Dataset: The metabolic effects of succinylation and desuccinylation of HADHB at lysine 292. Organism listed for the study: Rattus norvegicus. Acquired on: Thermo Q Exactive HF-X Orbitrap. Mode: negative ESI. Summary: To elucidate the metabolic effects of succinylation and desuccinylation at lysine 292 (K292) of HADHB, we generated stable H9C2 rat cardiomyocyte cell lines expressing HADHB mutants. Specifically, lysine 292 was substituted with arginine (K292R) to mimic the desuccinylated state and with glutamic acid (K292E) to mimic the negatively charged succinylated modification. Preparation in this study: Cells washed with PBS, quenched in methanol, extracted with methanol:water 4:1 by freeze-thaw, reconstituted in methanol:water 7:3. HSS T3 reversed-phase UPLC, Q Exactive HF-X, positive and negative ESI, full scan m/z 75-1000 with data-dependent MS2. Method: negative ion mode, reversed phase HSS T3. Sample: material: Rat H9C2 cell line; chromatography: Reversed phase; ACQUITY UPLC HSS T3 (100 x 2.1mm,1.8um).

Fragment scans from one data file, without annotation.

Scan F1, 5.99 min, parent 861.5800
74.0235; 6 | 78.9578; 8 | 152.9946; 3 | 241.0116; 5 | 281.2464; 3 | 283.2622; 4 | 301.0219; 5 | 347.2871; 2 | 411.3059; 100 | 412.3116; 19 | 413.3102; 2 | 448.3046; 6 | 449.3120; 2

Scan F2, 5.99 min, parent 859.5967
74.0235; 7 | 78.9579; 22 | 96.9681; 5 | 109.9096; 3 | 149.0598; 7 | 152.9956; 13 | 241.0110; 13 | 255.2322; 7 | 278.8416; 3 | 279.2319; 9 | 281.2464; 11 | 301.0219; 10 | 348.2898; 4 | 411.3065; 100 | 412.3105; 36 | 413.3102; 10 | 447.2823; 14 | 448.3045; 17

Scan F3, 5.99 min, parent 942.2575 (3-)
280.8615; 6 | 336.8834; 3 | 394.8900; 5 | 411.3054; 36 | 412.3104; 31 | 413.3097; 5 | 469.2192; 6 | 487.2276; 6 | 511.9339; 7 | 529.2372; 5 | 529.9423; 100 | 530.2286; 6 | 530.9542; 5 | 531.2679; 9 | 879.5134; 4 | 880.5189; 4 | 881.5342; 31 | 882.5466; 19

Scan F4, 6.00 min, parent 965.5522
78.9577; 48 | 96.9681; 19 | 116.9270; 36 | 117.9269; 8 | 152.9947; 9 | 283.2622; 6 | 301.0331; 6 | 411.3065; 28 | 412.2568; 6 | 412.3107; 8 | 498.2041; 6 | 516.2147; 25 | 517.2242; 12 | 531.2675; 7 | 535.2334; 53 | 536.2318; 9 | 553.2495; 100 | 554.2418; 18

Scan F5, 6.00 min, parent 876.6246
78.9577; 85 | 83.0494; 14 | 96.9589; 5 | 116.9270; 5 | 140.0107; 40 | 152.9946; 13 | 196.0381; 50 | 225.1861; 8 | 267.2677; 27 | 281.2463; 6 | 283.2622; 8 | 301.0275; 6 | 403.2591; 7 | 411.3069; 26 | 412.3084; 10 | 464.3184; 100 | 465.2234; 14 | 465.3152; 10

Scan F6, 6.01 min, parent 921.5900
78.9577; 49 | 96.9681; 100 | 116.9283; 2 | 152.9942; 14 | 269.2487; 17 | 270.2528; 4 | 281.2455; 10 | 301.0331; 3 | 411.3055; 44 | 412.3105; 24 | 413.3102; 4 | 448.2403; 3 | 449.2506; 2 | 471.2590; 3 | 494.3232; 2 | 509.2749; 7

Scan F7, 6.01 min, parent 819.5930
78.9578; 7 | 152.9945; 3 | 281.2466; 6 | 347.2871; 2 | 407.2791; 90 | 408.2864; 17 | 411.3058; 100 | 412.3106; 14

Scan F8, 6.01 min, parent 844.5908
346.2828; 2 | 347.2871; 4 | 410.2956; 3 | 411.3059; 100 | 414.2675; 4 | 433.2824; 7

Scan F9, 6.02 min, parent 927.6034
78.9578; 27 | 96.9589; 6 | 96.9691; 4 | 116.9270; 5 | 128.0331; 4 | 143.0452; 3 | 152.9946; 10 | 241.0116; 5 | 283.2622; 4 | 297.2452; 4 | 301.0163; 13 | 347.2871; 4 | 411.3060; 100 | 412.3089; 18 | 433.2826; 13 | 434.2913; 3 | 493.3103; 23 | 845.6084; 12

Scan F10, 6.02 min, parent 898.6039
78.9577; 100 | 79.9560; 7 | 96.9589; 9 | 96.9681; 6 | 116.9272; 17 | 140.0108; 35 | 152.9947; 19 | 196.0378; 36 | 267.2676; 21 | 283.2622; 5 | 301.0107; 10 | 411.3062; 26 | 412.3107; 9 | 464.3082; 84 | 464.3832; 7 | 465.3193; 9 | 485.2358; 15 | 486.2356; 11

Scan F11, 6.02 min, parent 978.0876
78.9578; 46 | 87.0074; 9 | 96.9681; 7 | 116.9270; 10 | 152.9943; 31 | 154.9036; 8 | 283.2622; 4 | 290.0877; 4 | 301.0107; 11 | 327.2315; 4 | 411.3064; 100 | 412.3097; 25 | 501.1779; 8 | 502.1913; 5 | 547.1941; 25 | 548.1990; 9 | 565.2021; 10 | 566.1988; 5

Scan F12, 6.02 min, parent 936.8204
78.9578; 13 | 96.9681; 2 | 152.9946; 10 | 224.0700; 5 | 283.2625; 52 | 284.2679; 38 | 285.2692; 11 | 346.2818; 2 | 347.2873; 4 | 348.2916; 5 | 349.2967; 2 | 411.3059; 70 | 412.3106; 100 | 413.3104; 70 | 414.3129; 6 | 508.3359; 5 | 509.3470; 8 | 510.3472; 5

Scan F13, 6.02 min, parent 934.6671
78.9578; 5 | 152.9944; 2 | 224.0701; 4 | 281.2465; 3 | 283.2625; 50 | 284.2679; 4 | 346.2835; 2 | 347.2881; 4 | 411.3062; 100 | 412.3110; 21 | 413.3104; 2 | 508.3368; 9

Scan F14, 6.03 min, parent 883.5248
78.9576; 100 | 96.9681; 20 | 152.9945; 54 | 223.0009; 9 | 241.0115; 57 | 255.2322; 7 | 259.0209; 6 | 281.2460; 80 | 282.2516; 10 | 301.0163; 12 | 303.2317; 41 | 331.2655; 8 | 411.3049; 26 | 412.3110; 13 | 417.2439; 6 | 469.2661; 18 | 470.2708; 27 | 471.2589; 45

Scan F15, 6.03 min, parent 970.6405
78.9577; 39 | 96.9681; 6 | 152.9946; 20 | 224.0665; 11 | 281.2466; 16 | 282.2516; 5 | 283.2625; 100 | 284.2680; 9 | 292.8064; 6 | 301.0275; 8 | 309.8105; 5 | 319.2282; 7 | 324.7986; 8 | 411.3064; 58 | 412.3107; 9 | 508.3367; 31 | 544.3066; 6 | 558.8940; 10

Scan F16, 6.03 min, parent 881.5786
74.0235; 3 | 78.9576; 47 | 96.9589; 3 | 96.9681; 12 | 152.9943; 28 | 223.0009; 4 | 241.0109; 17 | 255.2321; 19 | 259.0209; 3 | 279.2319; 9 | 283.2622; 4 | 301.0331; 6 | 303.2318; 7 | 331.2656; 9 | 411.3055; 35 | 412.3107; 5 | 469.2668; 100 | 470.2713; 16

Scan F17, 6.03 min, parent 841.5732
59.0127; 14 | 78.9579; 57 | 96.9681; 9 | 119.9276; 5 | 152.9946; 19 | 255.2322; 16 | 279.2319; 18 | 281.2464; 6 | 283.2674; 9 | 300.9939; 6 | 301.0331; 11 | 303.2318; 17 | 394.0400; 4 | 407.2766; 22 | 411.3065; 100 | 412.3107; 21

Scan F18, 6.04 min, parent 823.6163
411.3059; 100 | 412.3106; 18

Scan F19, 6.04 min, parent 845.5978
301.0219; 3 | 347.2871; 3 | 348.2897; 2 | 411.3061; 100 | 412.3106; 15 | 414.2672; 4 | 433.2821; 5 | 845.5877; 9

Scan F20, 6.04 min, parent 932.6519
78.9578; 6 | 152.9947; 4 | 224.0699; 4 | 281.2462; 46 | 282.2515; 4 | 283.2616; 3 | 346.2831; 2 | 347.2878; 3 | 410.2951; 2 | 411.3056; 100 | 412.3103; 17 | 506.3237; 10

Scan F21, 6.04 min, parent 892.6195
78.9578; 13 | 140.0105; 4 | 152.9948; 3 | 196.0382; 10 | 214.0492; 2 | 283.2623; 100 | 284.2678; 9 | 411.3060; 14 | 412.3118; 4 | 466.3356; 3 | 480.3055; 15

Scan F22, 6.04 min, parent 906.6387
78.9577; 15 | 96.9589; 2 | 152.9946; 4 | 224.0701; 3 | 253.2174; 3 | 255.2319; 46 | 256.2375; 3 | 301.0107; 3 | 347.2871; 4 | 411.3059; 100 | 412.3106; 22 | 471.2589; 6 | 472.2624; 4 | 480.2994; 7 | 494.2289; 4

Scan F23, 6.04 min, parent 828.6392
59.0127; 6 | 78.9577; 40 | 87.0083; 4 | 96.9691; 12 | 152.9947; 17 | 153.0555; 4 | 243.7827; 4 | 255.2322; 3 | 283.2622; 6 | 301.0163; 10 | 411.3065; 30 | 412.3107; 85 | 413.3102; 100 | 414.3137; 92 | 415.3195; 39 | 416.3213; 6 | 456.8698; 4 | 623.7604; 4

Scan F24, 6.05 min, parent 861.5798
71.0125; 2 | 74.0235; 4 | 78.9579; 28 | 89.0230; 3 | 96.9681; 6 | 152.9946; 14 | 196.0354; 3 | 223.0009; 4 | 241.0109; 11 | 279.2329; 14 | 281.2466; 13 | 283.2623; 16 | 300.9995; 3 | 411.3065; 100 | 412.3114; 21 | 413.3102; 3 | 448.3015; 4 | 450.2951; 4

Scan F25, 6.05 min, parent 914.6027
78.9577; 16 | 87.0075; 5 | 96.9589; 2 | 96.9691; 3 | 116.9270; 2 | 140.0106; 4 | 152.9942; 7 | 196.0385; 10 | 214.0491; 3 | 283.2623; 100 | 284.2675; 11 | 301.0163; 4 | 411.3059; 2 | 480.3056; 23 | 501.2020; 3 | 502.2033; 3 | 503.1949; 8

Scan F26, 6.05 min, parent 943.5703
78.9577; 54 | 96.9682; 100 | 116.9270; 7 | 152.9947; 22 | 255.2322; 15 | 280.8569; 7 | 281.2462; 33 | 283.2622; 14 | 301.0219; 11 | 411.3063; 42 | 412.3107; 10 | 413.3192; 5 | 509.2845; 11 | 513.2466; 24 | 529.9423; 15 | 530.9521; 5 | 531.2686; 61 | 532.2679; 6

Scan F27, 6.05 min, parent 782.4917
59.0127; 5 | 71.9127; 4 | 78.9577; 90 | 96.9681; 13 | 116.9270; 5 | 128.0331; 7 | 143.0452; 4 | 152.9945; 60 | 241.0116; 4 | 255.2323; 100 | 256.2376; 8 | 283.2622; 13 | 283.3237; 4 | 301.0219; 10 | 303.2318; 14 | 347.1829; 4 | 391.2256; 7 | 411.3059; 5

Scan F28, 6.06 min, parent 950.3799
78.9576; 100 | 96.9680; 14 | 116.9283; 4 | 134.0457; 6 | 152.9940; 15 | 158.9249; 8 | 241.0110; 11 | 272.9581; 6 | 283.2615; 15 | 297.2397; 3 | 301.0331; 6 | 339.0786; 10 | 346.0537; 6 | 408.0125; 5 | 411.3050; 17 | 412.3100; 9 | 603.3217; 5 | 683.2814; 3

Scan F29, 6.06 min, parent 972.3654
78.9577; 100 | 96.9681; 12 | 134.0457; 8 | 152.9948; 16 | 158.9250; 10 | 208.0366; 5 | 224.0701; 4 | 272.9581; 6 | 281.2514; 6 | 283.2625; 65 | 284.2681; 19 | 339.0757; 9 | 346.0537; 5 | 408.0125; 4 | 411.3078; 16 | 412.3107; 6 | 508.3358; 16 | 509.3463; 5

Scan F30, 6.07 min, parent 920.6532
78.9577; 66 | 96.9589; 8 | 96.9681; 31 | 116.9283; 5 | 152.9948; 46 | 255.2322; 7 | 269.2160; 5 | 269.2484; 24 | 281.2464; 9 | 283.2622; 7 | 301.0331; 8 | 310.2794; 5 | 411.3060; 100 | 411.3686; 5 | 412.3112; 21 | 469.2556; 7 | 470.2722; 6 | 494.3351; 6

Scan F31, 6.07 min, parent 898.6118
78.9578; 100 | 79.9560; 8 | 96.9589; 6 | 96.9681; 11 | 116.9271; 42 | 140.0110; 24 | 152.9945; 24 | 196.0357; 29 | 255.2322; 5 | 267.2680; 20 | 281.2464; 5 | 283.2622; 16 | 301.0163; 17 | 411.3059; 9 | 463.3004; 4 | 464.3100; 67 | 465.3085; 8 | 616.7458; 4

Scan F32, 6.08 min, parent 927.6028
78.9576; 70 | 96.9589; 15 | 96.9681; 14 | 116.9270; 9 | 122.9837; 8 | 143.0452; 9 | 144.1090; 12 | 152.9944; 37 | 211.9766; 7 | 282.9503; 7 | 283.2622; 21 | 301.0163; 19 | 341.2664; 7 | 411.3050; 100 | 412.3107; 17 | 433.2826; 15 | 493.3102; 23 | 845.6084; 8

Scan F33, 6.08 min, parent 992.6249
78.9577; 40 | 96.9681; 9 | 116.9270; 11 | 128.0331; 6 | 152.9946; 15 | 195.0345; 5 | 213.2278; 4 | 281.2464; 6 | 283.2622; 11 | 301.0051; 14 | 411.3068; 68 | 412.3134; 24 | 413.3102; 6 | 428.3294; 5 | 469.2665; 100 | 470.2711; 21 | 471.2591; 10 | 529.9423; 5

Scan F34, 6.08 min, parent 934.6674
78.9578; 5 | 152.9947; 2 | 224.0699; 4 | 281.2462; 2 | 283.2624; 48 | 284.2685; 4 | 347.2873; 4 | 411.3061; 100 | 412.3106; 21 | 413.3109; 2 | 508.3365; 10

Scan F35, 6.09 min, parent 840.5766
59.0127; 58 | 78.9577; 78 | 96.9681; 12 | 116.9270; 9 | 152.9946; 33 | 168.0426; 15 | 255.2321; 99 | 256.2376; 11 | 259.2448; 8 | 279.2314; 44 | 281.2464; 8 | 283.2622; 15 | 300.9995; 9 | 301.0331; 15 | 303.2318; 100 | 304.2377; 14 | 411.3083; 71 | 412.3107; 19

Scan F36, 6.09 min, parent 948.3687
78.9578; 100 | 96.9682; 18 | 116.9283; 5 | 128.0346; 5 | 134.0457; 9 | 140.0106; 4 | 152.9950; 24 | 158.9251; 7 | 241.0116; 11 | 255.2322; 8 | 283.2606; 17 | 284.2680; 5 | 297.2452; 7 | 301.0275; 9 | 339.0774; 8 | 411.3057; 34 | 412.3107; 11 | 413.3102; 4

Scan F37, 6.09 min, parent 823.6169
411.3059; 100 | 412.3107; 15

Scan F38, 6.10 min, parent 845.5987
59.0127; 2 | 78.9578; 10 | 144.1106; 3 | 152.9946; 3 | 281.2463; 2 | 346.2819; 3 | 347.2855; 3 | 411.3059; 100 | 412.3105; 16 | 414.2680; 3 | 433.2827; 7 | 845.6099; 9

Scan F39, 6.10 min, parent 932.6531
78.9578; 12 | 116.9270; 2 | 152.9946; 6 | 224.0703; 5 | 281.2465; 51 | 282.2523; 4 | 283.2614; 4 | 346.2824; 3 | 347.2873; 4 | 410.2959; 2 | 411.3059; 100 | 412.3108; 17 | 506.3238; 10

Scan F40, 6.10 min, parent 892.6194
78.9578; 19 | 116.9270; 2 | 140.0106; 4 | 152.9948; 6 | 196.0355; 9 | 241.0116; 3 | 283.2625; 100 | 284.2682; 9 | 301.0275; 2 | 411.3062; 14 | 412.3107; 3 | 466.3231; 3 | 480.3071; 15

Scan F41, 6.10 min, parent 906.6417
78.9578; 27 | 96.9589; 3 | 96.9681; 6 | 116.9270; 7 | 152.9947; 15 | 214.2039; 3 | 241.0116; 4 | 255.2326; 44 | 256.2332; 4 | 281.2514; 3 | 283.2622; 4 | 301.0219; 7 | 411.3064; 100 | 411.3686; 4 | 412.3106; 18 | 471.2591; 5 | 472.2601; 4 | 480.3051; 9

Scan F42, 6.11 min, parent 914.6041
78.9576; 22 | 87.0074; 4 | 96.9589; 4 | 96.9691; 3 | 116.9270; 6 | 140.0106; 6 | 152.9944; 10 | 196.0388; 13 | 214.0491; 2 | 241.0116; 2 | 255.2322; 2 | 283.2617; 100 | 283.3185; 3 | 284.2672; 11 | 301.0107; 5 | 464.3080; 3 | 480.3033; 18 | 481.3124; 2

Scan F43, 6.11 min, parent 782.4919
59.0127; 6 | 78.9578; 73 | 80.9640; 4 | 96.9681; 11 | 107.9893; 2 | 116.9270; 6 | 120.0348; 3 | 152.9945; 64 | 177.0918; 6 | 241.0116; 5 | 255.2323; 100 | 256.2376; 8 | 283.2622; 10 | 300.9995; 6 | 301.0387; 5 | 303.2327; 14 | 391.2256; 8

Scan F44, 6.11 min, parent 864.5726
78.9577; 100 | 96.9681; 17 | 116.9270; 24 | 152.9948; 53 | 213.1844; 17 | 224.0701; 11 | 241.0116; 19 | 255.2324; 77 | 281.2464; 14 | 282.2516; 10 | 283.2622; 23 | 284.2680; 11 | 301.0051; 24 | 303.2318; 10 | 327.2315; 16 | 411.3061; 56 | 412.3107; 18 | 475.1600; 9

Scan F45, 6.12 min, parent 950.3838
78.9578; 100 | 96.9589; 5 | 96.9679; 11 | 116.9270; 5 | 134.0457; 7 | 152.9949; 14 | 158.9237; 8 | 196.0354; 3 | 241.0114; 9 | 272.9581; 5 | 283.2633; 12 | 301.0275; 6 | 339.0802; 10 | 346.0537; 5 | 357.0846; 3 | 408.0125; 6 | 411.3083; 8 | 412.3017; 4

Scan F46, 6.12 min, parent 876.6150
78.9582; 100 | 79.9560; 6 | 96.9589; 7 | 96.9691; 8 | 116.9263; 21 | 140.0103; 38 | 152.9933; 25 | 196.0375; 44 | 225.1868; 15 | 255.2322; 6 | 267.2684; 24 | 281.2514; 10 | 283.2663; 16 | 301.0387; 8 | 411.3037; 54 | 412.3107; 8 | 464.3169; 79 | 465.3193; 7

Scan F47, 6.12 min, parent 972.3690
78.9576; 100 | 96.9680; 12 | 116.9270; 7 | 134.0457; 6 | 152.9942; 14 | 158.9251; 8 | 224.0701; 6 | 272.9581; 7 | 281.2464; 6 | 283.2620; 56 | 284.2686; 16 | 339.0787; 11 | 346.0537; 5 | 408.0125; 4 | 411.3029; 9 | 412.3107; 5 | 508.3352; 10 | 509.3463; 7

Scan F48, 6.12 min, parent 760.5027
59.0127; 16 | 78.9577; 100 | 96.9589; 8 | 96.9691; 13 | 102.0004; 6 | 116.9270; 20 | 140.0106; 6 | 152.9947; 69 | 168.0426; 19 | 223.0295; 7 | 253.2164; 30 | 254.2196; 9 | 255.2315; 55 | 279.2319; 8 | 281.2467; 39 | 283.2646; 26 | 300.9995; 8 | 301.0331; 11

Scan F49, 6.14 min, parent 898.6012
78.9579; 100 | 79.9560; 7 | 96.9589; 7 | 96.9681; 11 | 99.9237; 7 | 116.9272; 78 | 140.0109; 22 | 141.0155; 7 | 152.9953; 32 | 196.0360; 30 | 236.1031; 6 | 255.2322; 7 | 267.2682; 12 | 281.2464; 9 | 283.2622; 20 | 301.0163; 19 | 464.3097; 65 | 465.3193; 6

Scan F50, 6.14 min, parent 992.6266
78.9576; 48 | 79.9798; 5 | 96.9589; 9 | 116.9270; 12 | 152.9944; 22 | 242.1767; 8 | 281.2464; 6 | 283.2674; 10 | 301.0275; 17 | 411.3049; 59 | 412.3098; 25 | 469.2647; 100 | 470.2722; 19 | 471.2591; 12 | 592.1831; 5 | 823.1019; 5

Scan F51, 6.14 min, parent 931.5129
78.9577; 34 | 87.0074; 3 | 96.9589; 3 | 96.9681; 6 | 116.9270; 8 | 152.9945; 18 | 224.0665; 6 | 241.0116; 9 | 279.2319; 3 | 281.2459; 50 | 281.2818; 4 | 283.2625; 22 | 301.0107; 7 | 407.2791; 4 | 410.2959; 3 | 411.3056; 100 | 412.3107; 3 | 506.3252; 10

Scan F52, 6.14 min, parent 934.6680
78.9577; 6 | 152.9944; 3 | 224.0698; 5 | 281.2466; 2 | 283.2621; 50 | 284.2682; 5 | 347.2871; 3 | 411.3055; 100 | 412.3102; 21 | 508.3354; 9

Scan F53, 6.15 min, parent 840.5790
59.0128; 52 | 78.9578; 61 | 96.9681; 7 | 116.9270; 6 | 152.9953; 21 | 168.0426; 14 | 224.0701; 7 | 255.2323; 79 | 256.2332; 7 | 259.2448; 8 | 279.2319; 33 | 281.2464; 10 | 283.2622; 9 | 300.9995; 8 | 301.0387; 6 | 303.2322; 80 | 411.3065; 100 | 412.3107; 9

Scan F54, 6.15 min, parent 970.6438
78.9576; 44 | 96.9589; 5 | 96.9681; 7 | 116.9270; 5 | 152.9944; 18 | 168.0426; 3 | 224.0701; 8 | 241.0116; 4 | 281.2475; 14 | 282.2516; 5 | 283.2623; 100 | 284.2680; 11 | 300.9995; 4 | 301.0387; 5 | 411.3051; 18 | 447.1319; 10 | 506.3240; 4 | 508.3367; 26

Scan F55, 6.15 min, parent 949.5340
78.9577; 100 | 96.9679; 13 | 109.0646; 3 | 116.9270; 6 | 134.0457; 5 | 152.9942; 12 | 158.9251; 6 | 241.0117; 11 | 255.2322; 3 | 270.1431; 4 | 272.9533; 5 | 283.2623; 13 | 301.0387; 4 | 339.0774; 6 | 346.0537; 5 | 408.0125; 4 | 411.3063; 10 | 412.3107; 4

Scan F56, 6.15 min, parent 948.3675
78.9579; 100 | 96.9589; 4 | 96.9685; 14 | 116.9270; 10 | 134.0457; 6 | 152.9948; 20 | 158.9251; 6 | 196.0354; 5 | 241.0116; 11 | 281.2464; 4 | 283.2630; 20 | 284.2680; 8 | 301.0051; 7 | 339.0774; 7 | 346.0537; 4 | 408.0125; 5 | 411.3058; 18 | 412.3085; 14

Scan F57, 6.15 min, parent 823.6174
411.3059; 100 | 412.3106; 17

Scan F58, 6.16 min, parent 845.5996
59.0127; 7 | 78.9578; 26 | 96.9681; 4 | 116.9270; 4 | 144.1109; 5 | 152.9943; 11 | 168.0426; 4 | 255.2322; 4 | 279.2319; 5 | 281.2464; 7 | 283.2622; 5 | 299.9706; 3 | 301.0275; 6 | 411.3065; 100 | 411.3686; 4 | 412.3106; 18 | 432.2774; 3 | 433.2826; 7

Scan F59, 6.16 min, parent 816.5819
59.0127; 25 | 71.0125; 3 | 78.9577; 18 | 152.9941; 6 | 168.0423; 7 | 220.1469; 6 | 221.1531; 20 | 224.0665; 3 | 236.1031; 18 | 253.2174; 3 | 255.2320; 50 | 256.2375; 3 | 279.2318; 100 | 280.2371; 8 | 281.2469; 7 | 283.2622; 4 | 301.0219; 4 | 303.2318; 4

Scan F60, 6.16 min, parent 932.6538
78.9577; 17 | 96.9681; 3 | 116.9270; 3 | 152.9945; 9 | 224.0695; 4 | 281.2464; 49 | 282.2500; 4 | 283.2622; 9 | 301.0331; 2 | 346.2819; 2 | 347.2885; 4 | 410.2959; 3 | 411.3059; 100 | 412.3101; 18 | 506.3237; 9
